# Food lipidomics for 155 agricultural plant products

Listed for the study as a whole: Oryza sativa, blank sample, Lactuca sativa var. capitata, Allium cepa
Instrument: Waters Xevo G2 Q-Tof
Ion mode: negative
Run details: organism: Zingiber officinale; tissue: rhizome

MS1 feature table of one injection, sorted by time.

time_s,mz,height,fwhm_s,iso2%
157,637.382,2.7e2,2,-
157,101.935,2.6e2,1,-
157,779.467,2.2e2,2,-
157,869.305,3.4e2,3,-
157,476.317,5.5e2,2,-
157,160.050,2.0e2,2,-
157,691.445,1.8e2,3,-
158,707.465,6.9e2,3,-
158,685.430,6.0e2,4,-
158,688.428,3.6e2,3,-
158,494.334,3.2e2,2,-
158,732.460,2.2e2,2,-
158,719.472,1.9e2,2,-
158,199.804,7.8e2,4,-
158,493.324,7.0e2,2,-
158,444.313,2.4e2,3,-
158,715.475,2.2e2,2,-
159,191.018,3.2e2,2,-
159,635.411,2.9e2,1,-
159,320.718,2.7e2,5,-
159,632.379,5.3e2,1,-
159,402.286,1.9e2,2,-
159,415.307,6.6e2,3,-
159,400.282,2.5e2,1,-
159,639.419,2.2e2,4,-
159,490.338,1.8e2,2,-
159,591.154,5.1e2,2,-
159,559.364,3.5e2,3,-
159,144.924,2.9e2,3,-
159,588.123,2.4e2,3,-
159,732.477,2.2e2,2,-
159,344.232,2.2e2,2,-
160,589.166,4.8e2,2,-
160,379.159,4.4e2,3,-
161,659.395,5.4e2,5,-
161,199.805,5.4e2,9,-
161,380.164,3.8e2,3,-
161,633.373,8.3e2,3,-
161,219.844,8.0e2,16,-
161,703.438,6.5e2,4,-
161,302.214,5.5e2,3,-
161,423.250,4.4e2,5,-
161,676.389,4.1e2,3,-
161,641.405,8.0e2,5,-
161,180.839,7.8e2,9,-
161,493.344,7.8e2,5,-
161,302.221,6.0e2,5,-
161,339.185,4.5e2,3,-
161,795.423,3.1e2,3,-
161,101.932,2.6e2,7,-
161,671.457,2.3e2,2,-
162,692.456,8.1e2,3,-
162,491.320,6.9e2,3,-
162,529.340,6.1e2,3,-
162,116.928,6.1e2,3,-
162,319.219,5.2e2,5,-
162,397.282,3.0e2,4,-
162,595.396,3.0e2,7,-
162,686.443,2.3e2,2,-
163,618.418,6.0e2,3,-
163,635.428,5.8e2,4,-
163,318.215,4.9e2,9,-
163,677.407,3.6e2,4,-
163,162.838,3.4e2,7,-
163,676.407,3.2e2,3,-
163,223.170,8.5e2,3,-
163,633.390,7.0e2,4,-
163,690.434,5.1e2,2,-
163,134.036,4.8e2,5,-
163,412.286,4.7e2,4,-
163,779.462,4.1e2,4,-
163,591.374,3.5e2,2,-
163,493.332,3.4e2,3,-
163,802.280,2.3e2,3,-
164,538.071,7.1e2,4,-
164,101.935,2.6e2,4,-
164,344.227,2.3e2,5,-
164,693.445,5.0e2,5,-
164,712.478,3.5e2,3,-
164,705.456,2.2e2,3,-
165,443.330,7.0e2,3,-
165,671.405,3.5e2,4,-
165,642.177,2.2e2,3,-
165,225.797,1.8e2,5,-
165,720.494,3.9e2,2,-
165,637.443,3.2e2,4,-
166,718.451,2.9e2,4,-
166,474.303,2.1e2,4,-
166,641.413,6.0e2,3,-
166,728.437,4.4e2,2,-
166,144.879,3.2e2,3,-
166,825.424,2.5e2,2,-
167,702.428,6.1e2,2,-
167,663.421,4.0e2,2,-
167,428.288,3.7e2,5,-
167,662.396,3.4e2,3,-
167,676.434,2.5e2,3,-
167,465.306,2.0e2,3,-
167,482.333,1.7e2,4,-
167,395.261,3.6e2,1,-
167,713.481,2.8e2,4,-
167,635.438,3.8e2,3,-
167,162.838,2.0e2,7,-
167,687.434,1.8e2,3,-
167,728.426,4.8e2,1,-
168,490.335,8.0e2,2,-
168,773.489,2.9e2,2,-
168,121.039,2.8e2,2,-
168,807.490,2.3e2,5,-
168,451.326,2.3e2,2,-
168,197.809,8.5e2,9,-
168,195.812,7.1e2,4,-
168,461.308,4.4e2,2,-
168,302.220,4.2e2,4,-
168,642.405,2.4e2,2,-
168,116.025,2.1e2,1,-
168,658.397,7.2e2,3,-
168,101.935,2.6e2,3,-
168,119.047,2.4e2,2,-
168,732.444,2.3e2,2,-
168,640.437,1.9e2,2,-
169,633.384,4.2e2,2,-
169,603.177,2.7e2,3,-
169,130.042,1.7e2,3,-
169,119.052,3.1e2,1,-
169,479.316,4.2e2,3,-
170,180.837,8.1e2,5,-
170,695.460,6.1e2,1,-
170,444.338,5.5e2,4,-
170,144.882,1.9e2,3,-
170,720.485,3.1e2,4,-
170,745.458,2.9e2,4,-
170,761.485,2.8e2,2,-
170,693.451,2.6e2,6,-
170,322.716,2.5e2,3,-
171,706.458,6.2e2,7,-
171,142.884,2.8e2,3,-
171,505.325,2.5e2,4,-
172,349.241,8.6e2,11,-
172,199.805,5.9e2,7,-
172,779.465,2.7e2,7,-
172,116.925,1.7e2,6,-
172,195.809,8.6e2,7,-
172,799.416,4.3e2,5,-
172,765.419,2.2e2,3,-
172,101.932,2.2e2,9,-
173,367.215,6.6e2,4,-
173,734.489,5.9e2,7,-
173,714.467,5.2e2,5,-
173,800.273,4.3e2,4,-
173,683.452,8.4e2,3,-
173,700.435,8.2e2,4,-
173,667.454,7.3e2,5,-
173,640.419,5.8e2,3,-
173,350.238,3.2e2,7,-
173,668.446,2.4e2,6,-
173,1022.711,1.8e2,3,-
174,159.972,2.9e2,4,-
174,335.226,2.6e2,4,-
174,219.843,6.4e2,12,-
174,732.469,6.4e2,7,-
174,457.353,4.6e2,7,-
174,635.446,4.3e2,4,-
174,648.469,2.1e2,4,-
174,107.024,2.0e2,8,-
175,369.247,3.7e2,5,-
175,699.488,3.1e2,4,-
175,605.412,2.9e2,7,-
175,828.457,2.3e2,4,-
175,633.379,2.2e2,4,-
175,595.402,1.8e2,7,-
176,588.108,8.3e2,5,-
176,149.061,7.7e2,3,-
176,586.110,7.2e2,5,-
176,674.430,2.2e2,9,-
176,850.506,2.0e2,4,-
176,704.426,6.7e2,4,-
176,695.473,6.0e2,3,-
176,746.471,3.5e2,3,-
176,663.402,1.6e2,5,-
176,150.065,1.6e2,4,-
177,605.398,4.6e2,6,-
177,191.020,3.4e2,2,-
177,701.453,2.5e2,2,-
177,677.458,6.6e2,3,-
177,776.460,3.3e2,3,-
177,695.463,3.2e2,8,-
177,481.333,2.3e2,5,-
178,696.460,3.6e2,3,-
178,116.925,2.8e2,4,-
178,576.409,6.2e2,2,-
178,671.469,3.6e2,3,-
178,747.494,3.1e2,4,-
178,159.980,2.5e2,4,-
178,679.444,1.6e2,2,-
178,692.449,2.7e2,4,-
178,618.448,1.8e2,2,-
178,659.430,1.6e2,3,-
179,219.847,6.7e2,3,-
179,662.442,4.9e2,3,-
179,835.527,4.2e2,2,-
179,735.448,3.2e2,2,-
179,339.183,2.1e2,6,-
179,836.525,4.5e2,2,-
179,255.822,2.4e2,2,-
179,683.447,4.2e2,2,-
179,402.272,3.8e2,2,-
179,734.479,3.7e2,2,-
179,142.881,3.2e2,4,-
179,825.483,3.0e2,2,-
179,513.351,2.2e2,3,-
179,759.487,2.1e2,3,-
180,747.473,3.4e2,2,-
180,410.177,2.6e2,2,-
180,616.443,2.4e2,2,-
180,299.206,2.4e2,3,-
180,675.436,3.4e2,4,-
180,659.404,3.3e2,3,-
180,109.039,5.6e2,4,-
180,383.239,2.6e2,2,-
180,758.473,2.4e2,2,-
181,685.468,7.8e2,3,-
181,631.385,3.5e2,3,-
181,275.195,2.2e2,1,-
181,491.321,2.0e2,2,-
181,144.882,1.6e2,5,-
181,714.469,5.9e2,5,-
181,715.490,2.6e2,2,-
181,677.430,2.6e2,1,-
181,731.464,6.5e2,3,-
181,669.447,3.2e2,3,-
181,847.521,2.6e2,2,-
181,761.481,2.2e2,2,-
181,318.212,6.5e2,6,-
181,658.415,4.3e2,3,-
181,748.484,3.5e2,3,-
181,160.846,2.8e2,3,-
182,658.394,4.8e2,8,-
182,683.453,4.1e2,4,-
182,321.220,1.8e2,4,-
182,749.473,1.6e2,3,-
182,101.933,2.8e2,5,-
182,745.466,2.1e2,3,-
182,693.449,4.3e2,3,-
182,320.720,2.5e2,4,-
182,764.478,2.3e2,2,-
182,200.855,2.0e2,1,-
182,109.042,6.3e2,2,-
182,199.807,5.8e2,3,-
182,676.436,4.4e2,4,-
182,696.461,3.2e2,2,-
183,685.476,3.5e2,1,-
183,180.836,7.7e2,3,-
183,349.240,6.3e2,4,-
183,319.226,6.2e2,5,-
183,705.444,6.0e2,1,-
183,827.447,2.4e2,2,-
183,322.712,2.2e2,2,-
183,142.885,2.9e2,2,-
183,221.843,2.7e2,5,-
183,134.035,2.3e2,1,-
183,667.473,5.0e2,2,-
183,758.245,2.2e2,2,-
184,716.484,3.4e2,3,-
184,671.464,3.0e2,4,-
184,701.429,2.7e2,2,-
184,791.408,2.1e2,1,-
184,764.499,2.1e2,2,-
184,768.502,6.2e2,1,-
184,294.179,3.8e2,3,-
184,225.796,2.8e2,2,-
184,729.474,2.2e2,2,-
184,805.516,1.9e2,2,-
184,802.510,1.7e2,2,-
184,691.472,5.4e2,2,-
184,672.472,3.8e2,4,-
184,144.882,3.5e2,3,-
184,804.497,2.5e2,4,-
184,759.463,2.4e2,5,-
184,706.453,2.4e2,2,-
184,975.596,2.1e2,3,-
184,616.437,4.8e2,2,-
184,596.403,3.2e2,2,-
184,691.420,2.3e2,3,-
185,767.486,6.0e2,3,-
185,427.278,4.7e2,1,-
185,257.814,2.9e2,1,-
185,835.533,2.3e2,2,-
185,695.460,6.5e2,4,-
185,756.242,3.9e2,2,-
185,134.037,2.2e2,3,-
185,760.502,1.6e2,2,-
185,109.038,6.1e2,5,-
185,801.485,5.1e2,3,-
185,704.441,4.0e2,3,-
185,219.845,3.9e2,2,-
185,669.449,2.4e2,2,-
186,595.396,5.6e2,3,-
186,199.804,4.6e2,2,-
186,884.552,2.4e2,2,-
186,752.483,4.9e2,2,-
186,197.811,8.0e2,3,-
186,318.220,7.0e2,2,-
186,837.303,2.4e2,2,-
187,748.485,5.9e2,3,-
187,725.479,4.8e2,4,-
187,803.494,2.3e2,3,-
187,195.810,7.5e2,14,-
187,663.451,5.6e2,2,-
187,339.178,4.4e2,2,-
187,727.485,3.0e2,2,-
187,697.482,2.0e2,3,-
187,713.473,8.0e2,3,-
187,695.468,3.8e2,2,-
187,739.452,2.0e2,2,-
187,199.806,4.4e2,4,-
187,690.441,4.4e2,2,-
187,693.453,3.4e2,2,-
187,255.817,2.7e2,2,-
187,668.454,2.6e2,1,-
187,123.056,2.2e2,2,-
187,764.508,2.1e2,2,-
188,116.929,2.9e2,4,-
188,142.880,2.5e2,2,-
188,299.200,2.1e2,3,-
188,686.431,2.0e2,4,-
188,395.241,1.9e2,3,-
188,678.462,5.0e2,2,-
188,428.285,2.4e2,2,-
188,136.053,1.9e2,3,-
188,749.470,1.8e2,2,-
188,107.024,1.7e2,2,-
188,759.473,7.7e2,1,-
188,180.842,7.2e2,2,-
188,758.469,6.4e2,3,-
188,648.467,1.9e2,1,-
188,695.456,4.7e2,3,-
189,716.483,3.4e2,2,-
189,706.428,3.3e2,2,-
189,669.453,2.9e2,3,-
189,705.437,5.4e2,2,-
189,756.460,2.0e2,2,-
189,827.443,2.8e2,1,-
189,479.317,2.3e2,1,-
190,714.467,6.3e2,4,-
190,197.808,8.5e2,8,-
190,815.507,3.8e2,2,-
190,833.478,2.4e2,1,-
190,134.894,1.8e2,3,-
190,735.482,1.8e2,2,-
190,101.936,3.1e2,4,-
190,828.428,1.9e2,3,-
191,671.446,4.1e2,3,-
191,685.455,3.8e2,3,-
191,842.555,2.4e2,2,-
191,507.352,1.8e2,1,-
191,195.814,4.9e2,3,-
191,109.040,6.2e2,5,-
191,697.465,3.3e2,7,-
191,831.501,3.2e2,2,-
191,219.843,8.6e2,3,-
191,159.975,3.4e2,3,-
191,732.456,2.9e2,2,-
191,817.512,2.9e2,2,-
192,706.468,4.7e2,4,-
192,782.498,2.6e2,3,-
192,838.507,2.0e2,2,-
192,719.517,5.0e2,1,-
192,759.456,2.4e2,2,-
192,701.484,1.9e2,2,-
192,327.287,5.0e2,3,-
192,144.922,2.3e2,5,-
192,531.422,2.0e2,2,-
192,322.712,3.8e2,2,-
192,702.474,1.7e2,2,-
192,994.625,1.6e2,4,-
193,718.506,4.3e2,1,-
193,837.486,3.4e2,3,-
193,818.439,2.2e2,2,-
193,752.476,6.0e2,2,-
193,350.247,5.0e2,3,-
193,765.429,3.6e2,4,-
193,830.282,2.9e2,6,-
194,672.461,5.8e2,3,-
194,553.411,4.3e2,3,-
194,371.256,3.9e2,4,-
194,792.497,2.5e2,2,-
194,790.400,2.5e2,3,-
195,160.843,2.4e2,3,-
195,148.052,2.1e2,5,-
195,671.459,3.0e2,5,-
195,121.040,2.1e2,7,-
196,696.460,3.8e2,4,-
196,634.446,3.3e2,5,-
196,600.391,2.3e2,4,-
196,762.506,2.1e2,3,-
196,142.882,2.0e2,4,-
196,598.396,5.7e2,4,-
196,762.533,4.9e2,5,-
196,744.510,2.2e2,3,-
